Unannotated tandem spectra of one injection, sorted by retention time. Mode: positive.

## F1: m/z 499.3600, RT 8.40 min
strong: 499.3601. medium: 177.1200; 115.1184. weak: 80.9456; 284.8187; 287.8091; 421.8393; 271.8647; 438.7834; 497.0628.

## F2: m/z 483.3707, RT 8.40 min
strong: 184.9136; 157.1217; 423.3718; 253.8788; 460.2823; 264.8565. medium: 184.8865; 441.2813; 206.8893; 309.8754.

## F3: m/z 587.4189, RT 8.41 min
strong: 587.4103; 488.9674. medium: 382.8404; 307.8246; 389.2030; 184.8907; 309.7809; 546.7767; 168.0428; 525.8380.

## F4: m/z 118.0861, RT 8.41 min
strong: 118.0857. medium: 118.1196.

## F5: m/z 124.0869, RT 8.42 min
strong: 124.0872. weak: 97.9633.

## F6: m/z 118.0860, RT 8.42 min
strong: 118.0878. medium: 97.0133; 91.8080. weak: 91.3457.

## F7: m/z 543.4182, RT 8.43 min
strong: 543.4205. medium: 283.1568; 321.2139; 251.0263; 162.9052; 509.9943; 133.0804; 475.8291; 467.3976; 346.2981.

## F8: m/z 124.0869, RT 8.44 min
strong: 124.0865. medium: 82.0259.

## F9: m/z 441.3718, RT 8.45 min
strong: 235.1691; 441.3715. medium: 135.0046; 235.0826; 236.1697; 310.8243; 131.9842; 425.2963; 82.9449; 189.1653.

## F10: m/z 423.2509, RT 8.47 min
strong: 377.2202; 170.9959; 395.2231; 185.0107; 341.1999. medium: 364.1086; 379.1858; 115.9645; 321.3029; 243.0886.

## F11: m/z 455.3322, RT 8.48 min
strong: 455.3290. medium: 423.3755; 326.1747; 412.2216; 413.3323; 140.0696; 341.6525; 434.6866; 439.2537; 390.3212.

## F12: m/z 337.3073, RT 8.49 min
strong: 337.3090. medium: 333.8596; 199.9680; 226.2156; 207.1121; 313.0502. weak: 153.1671; 299.0632; 99.0801; 142.0160.

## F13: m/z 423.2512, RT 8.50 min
strong: 189.0040; 395.2230; 187.0258; 174.9868; 170.9951; 401.2373; 359.2079. medium: 176.9875; 185.0107; 203.0316.

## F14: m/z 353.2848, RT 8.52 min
strong: 353.2870; 331.3007. medium: 213.0390; 99.0643; 113.0946; 332.3069; 133.1011; 206.1206; 233.1147; 212.2071.

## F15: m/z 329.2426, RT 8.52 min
strong: 329.2431; 103.0794. medium: 286.2833; 83.0880; 281.1933; 118.0936; 139.1123; 75.0457; 234.2117; 95.0845.

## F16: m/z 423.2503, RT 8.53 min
strong: 395.2324; 170.9979; 174.9859; 384.2261; 379.2131; 341.1950; 175.0083; 361.2049; 377.2248. medium: 383.2292.

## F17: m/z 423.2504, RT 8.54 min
strong: 359.1997; 170.9986; 395.2332; 405.4330; 400.2445; 158.9937; 213.8234; 382.2204; 359.2216; 378.2321.

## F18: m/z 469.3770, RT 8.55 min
strong: 184.8931; 469.3822; 179.0912; 174.0065; 127.1487; 143.0153; 115.1099; 156.9573; 161.9704. medium: 291.8603.

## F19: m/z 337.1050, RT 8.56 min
strong: 337.1041; 298.3144. medium: 218.8702; 200.8547; 195.1316; 172.0922; 218.0945; 220.1308; 256.2598; 278.8880.

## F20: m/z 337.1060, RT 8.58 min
strong: 337.1078. medium: 111.1160; 335.2981; 218.8642; 308.8943; 297.3228; 254.8647; 318.8951; 303.3034; 294.9282.

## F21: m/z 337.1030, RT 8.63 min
strong: 337.1022. medium: 266.1943; 304.1072; 176.9744; 318.8064; 267.1997; 287.2326; 140.9048; 335.2452; 150.9292.

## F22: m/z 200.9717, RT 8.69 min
strong: 179.9861; 200.9730; 141.9327; 124.9457; 171.9722. medium: 96.9409; 155.9749; 182.9605; 177.9543; 161.9627.

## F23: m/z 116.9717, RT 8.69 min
strong: 97.3877; 116.9719. medium: 97.4662.

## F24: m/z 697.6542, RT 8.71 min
strong: 360.3235. medium: 325.1055; 305.2104; 229.0951; 604.6099; 309.1685; 312.0415; 361.3285; 381.3050; 283.1433.

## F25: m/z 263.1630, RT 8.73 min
strong: 190.0041; 100.9290; 116.9449; 233.9014. medium: 261.1190; 202.8712; 239.9847; 237.9993; 129.9774; 207.1236.

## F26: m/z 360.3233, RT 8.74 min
strong: 158.9609; 353.8337; 237.9196; 320.2668. medium: 234.9027; 277.1938; 184.8863; 122.1043; 319.2536; 249.9125.

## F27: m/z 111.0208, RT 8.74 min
strong: 97.0124; 109.0168; 106.0138; 101.0135; 78.9989; 100.0158. medium: 88.0039; 89.0030; 111.0181; 90.1017.

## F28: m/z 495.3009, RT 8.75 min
strong: 495.2988. weak: 284.8192; 285.7958; 221.9100; 467.8021; 457.1187; 492.5125; 433.7673; 168.0402; 404.7527.

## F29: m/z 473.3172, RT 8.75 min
strong: 361.1910; 249.0684; 417.2573; 361.2172; 362.1882; 473.3204. medium: 232.1203; 200.8660; 182.0886; 190.8949.

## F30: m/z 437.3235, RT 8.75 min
strong: 437.3237. medium: 431.3568; 184.9838; 300.3231; 190.9032; 276.1062; 364.3593; 191.1697; 208.9187; 286.8151.

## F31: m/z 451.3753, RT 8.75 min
strong: 451.3763. medium: 413.2614; 258.9562; 90.9756; 403.1705; 240.2714; 352.8513; 168.0376; 195.1205; 341.2451.

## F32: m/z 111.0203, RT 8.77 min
strong: 97.0095; 100.0146; 98.0072; 88.0058; 91.0098; 111.0199. medium: 101.0154; 109.0185; 90.0017; 106.0105.

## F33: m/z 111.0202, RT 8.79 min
strong: 109.0194; 111.0175; 97.0076; 86.9389. medium: 99.8534; 88.0005.

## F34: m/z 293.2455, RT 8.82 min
strong: 293.2480. medium: 143.1531; 195.1732; 211.8482; 269.8753; 264.2033; 127.8692; 177.1252; 80.9474; 269.1475.

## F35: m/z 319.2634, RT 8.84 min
strong: 259.2478; 162.9306. medium: 292.9071; 184.8854; 94.0753; 175.1490; 135.1155; 147.1191; 172.9721; 197.1333.

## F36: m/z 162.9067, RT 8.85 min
strong: 117.9583; 114.9563. medium: 162.9060; 143.9627; 117.9835; 159.9652. weak: 152.9361.

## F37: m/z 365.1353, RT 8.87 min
strong: 365.1369. medium: 363.3050; 192.0860; 219.0466; 252.8756; 184.8892; 235.9125; 253.1096; 151.0953; 180.9155.

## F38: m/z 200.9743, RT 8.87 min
strong: 200.9768; 158.9664; 161.9678. medium: 172.1130; 156.9796; 132.9933; 143.9701; 141.9355; 141.9782. weak: 196.9742.

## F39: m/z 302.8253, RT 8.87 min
strong: 301.1493; 192.8776. medium: 115.9689; 261.9237; 279.9063; 99.0367; 233.9015; 82.9468; 177.1622; 299.9235.

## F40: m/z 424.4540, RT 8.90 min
strong: 424.4539. medium: 256.2616; 121.1004; 200.1959; 407.3805; 90.9718; 381.2160; 173.1683. weak: 377.2132; 422.3047.

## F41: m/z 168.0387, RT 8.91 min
strong: 151.0124; 168.0377. medium: 82.0248; 109.0016; 91.0969; 111.0636; 121.0325; 163.1717; 152.0399.

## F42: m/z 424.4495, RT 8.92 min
strong: 424.4525. medium: 200.2239; 339.1840; 140.0706; 382.2373; 313.2965; 90.9774; 322.9942; 229.2276; 270.2770.

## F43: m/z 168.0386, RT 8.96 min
strong: 168.0367; 82.0298; 125.0725; 125.0035; 151.0057.

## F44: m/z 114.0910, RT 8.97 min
strong: 114.0925. medium: 112.0463; 78.5860.

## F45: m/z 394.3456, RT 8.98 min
strong: 394.3475. medium: 226.9498; 322.2482; 152.0989; 275.7925; 158.9636; 347.2202; 254.8649. weak: 323.2610; 346.8017.

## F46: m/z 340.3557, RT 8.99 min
strong: 80.9492; 340.3557; 338.3434. medium: 174.9571; 238.0487; 338.1210; 321.3282; 162.9332; 202.0878; 285.2987.

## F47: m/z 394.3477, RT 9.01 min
strong: 394.3427. medium: 134.0938; 322.2538; 323.2732; 158.9689; 303.2654; 243.0806; 258.8186; 226.9490; 213.0478.

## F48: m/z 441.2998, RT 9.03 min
strong: 441.3000. medium: 435.2961; 284.8352; 331.6910; 80.9491; 184.8891; 313.2473; 368.2131; 437.0981; 242.8543.

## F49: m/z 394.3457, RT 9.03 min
strong: 394.3440. medium: 322.2428; 168.0349; 226.9453; 269.8752; 377.3790; 349.8289; 349.7992; 377.3288; 350.8783.

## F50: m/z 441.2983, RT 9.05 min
strong: 441.2959. medium: 315.1509; 326.8826; 194.0168; 398.7399; 159.0012. weak: 338.3391; 184.8864; 417.7579; 243.0993.

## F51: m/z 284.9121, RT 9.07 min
strong: 192.8733; 261.8961; 222.8793. medium: 216.8894; 118.9681; 202.9449; 238.8836; 209.1888; 194.8734; 245.8781.

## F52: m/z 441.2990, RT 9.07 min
strong: 441.3016; 353.6956; 391.2056. medium: 326.0635; 184.8972; 107.9680; 300.8250; 398.7239; 208.8956; 315.1678.

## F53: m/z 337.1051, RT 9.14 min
strong: 337.1050; 90.9813. medium: 335.2178; 95.0845; 190.9031; 191.1806; 167.0469; 158.9660; 305.2003; 321.3210.

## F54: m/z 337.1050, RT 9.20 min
strong: 337.1020. medium: 267.1877; 151.0977; 242.8605; 173.9671; 85.1006; 190.8998; 202.8373; 183.9820. weak: 334.9467.

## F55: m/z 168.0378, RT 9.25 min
strong: 152.0157; 151.0148.

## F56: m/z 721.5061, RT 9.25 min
strong: 685.4345. medium: 385.7422; 721.5112; 182.8971; 551.3436; 664.4578; 616.6316; 530.8785; 633.6052; 184.8908.

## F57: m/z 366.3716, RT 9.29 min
strong: 366.3736; 184.8865. medium: 149.1395; 158.9656; 252.8860; 84.0786; 320.8686; 267.1033; 133.0874; 280.8369.

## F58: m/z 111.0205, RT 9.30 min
strong: 97.0103; 101.0081; 88.0051; 98.0081; 109.0212; 100.0139. medium: 106.0191; 79.0078; 85.8709; 86.9390.

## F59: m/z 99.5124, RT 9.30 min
strong: 99.5095; 97.0115. medium: 91.5017; 88.0063.

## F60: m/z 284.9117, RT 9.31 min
strong: 261.8930; 262.8997. medium: 251.9283; 251.9049; 205.0776; 83.0863; 117.9642; 228.9003; 211.8832; 219.9009.

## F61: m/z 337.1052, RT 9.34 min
strong: 337.1026. medium: 257.2480; 231.1702; 321.3103; 113.1327; 266.1943; 198.1870; 295.8542; 278.9577; 190.9169.

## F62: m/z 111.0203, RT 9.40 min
strong: 111.0175; 97.0085; 107.0136; 100.9529. medium: 100.0223; 100.0462.

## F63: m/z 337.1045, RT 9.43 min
strong: 337.1032. medium: 321.3134; 235.9824; 304.8804; 114.0903; 335.2157; 231.1487; 188.9030; 168.0373. weak: 206.0491.

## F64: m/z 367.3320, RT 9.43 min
strong: 367.3316; 365.1319; 109.1029. medium: 184.8873; 187.1584; 282.3217; 175.1485; 147.1214; 185.8850; 200.8572.

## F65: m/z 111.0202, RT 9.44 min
strong: 97.0103; 109.0157; 100.0132; 99.9488; 88.0005; 98.9575. medium: 105.9961; 96.9800.

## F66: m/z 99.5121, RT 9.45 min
strong: 97.0115; 88.0023; 97.9299.

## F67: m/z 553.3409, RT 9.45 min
strong: 497.2770; 498.2844; 551.6277. medium: 541.4928; 252.0510; 119.9567; 306.8241; 226.9518; 420.7820; 537.4913.

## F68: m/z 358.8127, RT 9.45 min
strong: 190.9012; 211.1369. medium: 150.0877; 354.8254; 163.0905; 139.1193; 351.8210; 190.9360; 191.9069; 242.8605.

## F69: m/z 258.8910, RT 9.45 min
strong: 90.9748; 243.1673; 182.8914; 135.9648; 234.8967; 107.0857; 135.0138; 190.0196; 163.1438; 167.0699.

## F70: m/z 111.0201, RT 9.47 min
strong: 97.0102; 106.0134; 98.0068; 87.8795; 109.0191; 111.0204; 92.0101. medium: 101.0131; 107.0118; 88.0045.

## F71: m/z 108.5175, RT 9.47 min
strong: 92.9469. medium: 87.0020.

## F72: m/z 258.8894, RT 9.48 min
strong: 90.9770. medium: 173.9908; 257.0978; 189.1002; 192.8722; 208.8872; 133.8316.

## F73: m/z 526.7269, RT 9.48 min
strong: 190.9030; 147.0180; 151.0050; 184.8866. medium: 360.9787; 343.7691; 208.9146; 468.9338; 191.9016; 381.3250.

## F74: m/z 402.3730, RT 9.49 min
strong: 402.3729. medium: 233.0211; 190.9021; 213.0018; 300.1444; 208.9133; 209.0914; 400.3022; 150.0902; 326.0714.

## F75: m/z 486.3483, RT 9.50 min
strong: 486.3429; 184.9009. medium: 403.7701; 404.7893; 226.9583; 190.9007; 382.7437; 80.9475; 407.7304; 182.8693.

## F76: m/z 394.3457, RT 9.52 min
strong: 394.3449. medium: 322.2562; 324.2751; 261.1203; 193.0712; 226.9482; 249.1687; 225.8843; 314.7767; 170.9650.

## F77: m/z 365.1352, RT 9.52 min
strong: 365.1360. medium: 184.1117; 341.8553; 226.9615; 158.9662; 184.8907; 348.3179; 270.8858; 341.7671; 363.2108.

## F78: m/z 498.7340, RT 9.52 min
strong: 285.8120; 284.8195; 132.9889; 286.8187; 496.8506; 158.9688; 226.9462; 190.8993; 151.0173; 101.0671.

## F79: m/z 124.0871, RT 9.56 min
strong: 124.0875. medium: 105.9587.

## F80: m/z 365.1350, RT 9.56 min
strong: 365.1369; 184.8943; 80.9457; 242.8392. medium: 252.8776; 327.8252; 226.9552; 346.6724; 253.8821; 335.1728.

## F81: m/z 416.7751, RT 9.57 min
strong: 80.9486; 107.9661. medium: 82.9432; 190.9006; 224.0296; 369.2635; 283.8434; 184.8885; 136.0717; 415.2631.

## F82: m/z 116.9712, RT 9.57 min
strong: 98.9596.

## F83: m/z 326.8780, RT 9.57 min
strong: 158.9639; 261.9143; 84.0860; 90.9777; 263.8887; 180.1411; 192.8695. medium: 233.9018; 221.8716; 222.8571.

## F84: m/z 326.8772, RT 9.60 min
strong: 279.9109; 90.9756. medium: 158.9638; 263.8904; 212.9031; 325.3644; 120.9868; 261.8947; 219.8804; 235.8945.

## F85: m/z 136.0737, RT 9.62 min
strong: 119.9568; 117.9555. medium: 119.0961; 117.9749.

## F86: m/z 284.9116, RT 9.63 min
strong: 279.9023; 233.8952; 216.9249. medium: 228.8875; 158.9709; 126.9701; 118.9723; 280.9098; 82.9485; 230.8648.

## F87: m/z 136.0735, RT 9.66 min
strong: 112.0127; 117.9598.

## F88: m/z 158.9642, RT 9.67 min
strong: 90.9763. medium: 140.9756; 126.9694.

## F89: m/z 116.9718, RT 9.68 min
strong: 114.9522.

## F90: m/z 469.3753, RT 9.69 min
strong: 469.3721; 140.1391; 426.7249; 191.1397; 295.1199. medium: 342.7675; 354.2721; 424.7150; 132.9866; 284.8123.

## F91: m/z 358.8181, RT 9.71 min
strong: 247.1646; 182.8919; 357.2632; 269.1676; 206.1039; 318.2535; 237.1053; 304.0905; 191.9018; 357.1787.

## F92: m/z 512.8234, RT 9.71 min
strong: 318.1188; 318.7953; 489.8032; 226.9523; 184.8976; 188.9118; 255.2716; 242.8053; 508.8468; 444.8052.

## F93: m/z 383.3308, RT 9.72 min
strong: 383.3312. medium: 216.9233; 191.9071; 381.3696; 203.9148; 271.2096; 135.1272. weak: 181.8902; 90.9795; 160.1162.

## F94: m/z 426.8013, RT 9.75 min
strong: 90.9754. medium: 383.3328; 360.7929; 425.2467; 80.9481; 190.0167; 226.9397; 384.3320; 406.3174; 425.2979.

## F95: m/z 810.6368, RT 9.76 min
strong: 383.3256; 384.3443; 405.3203; 427.3151. medium: 406.3174; 428.3313; 287.6873; 514.0469; 544.6659; 306.8274.

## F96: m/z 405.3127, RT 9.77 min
strong: 405.3128. medium: 184.8917; 159.1188; 364.3436; 256.0115; 311.3060; 389.3279; 300.8086; 222.9147; 294.7982.

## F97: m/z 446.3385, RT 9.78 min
strong: 405.3112. medium: 406.3158; 423.3217; 284.8149; 407.3199; 406.3591; 106.9499; 184.8898; 158.9634; 386.9936.

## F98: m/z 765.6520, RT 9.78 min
strong: 383.3288; 384.3318. medium: 172.1076; 763.5178; 607.6786; 166.1255. weak: 198.8394; 275.2411; 386.3251; 569.2390.

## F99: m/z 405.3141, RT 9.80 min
strong: 405.3121; 168.0377; 289.1362. medium: 167.8393; 185.8935; 267.1035; 239.9142; 87.9783; 358.9344; 365.1454.

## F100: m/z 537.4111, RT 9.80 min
strong: 537.4160. medium: 352.7991; 168.0377; 285.8125; 403.7376; 330.8484; 299.3112; 108.0218; 453.8774; 107.9660.

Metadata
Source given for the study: Homo sapiens
Instrument: maXis
Preparation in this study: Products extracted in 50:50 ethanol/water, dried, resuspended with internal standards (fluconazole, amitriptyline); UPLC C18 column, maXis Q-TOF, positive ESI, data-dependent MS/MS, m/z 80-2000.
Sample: material: personal beauty product; method: UPLC-Q-TOF maXis positive mode
Title: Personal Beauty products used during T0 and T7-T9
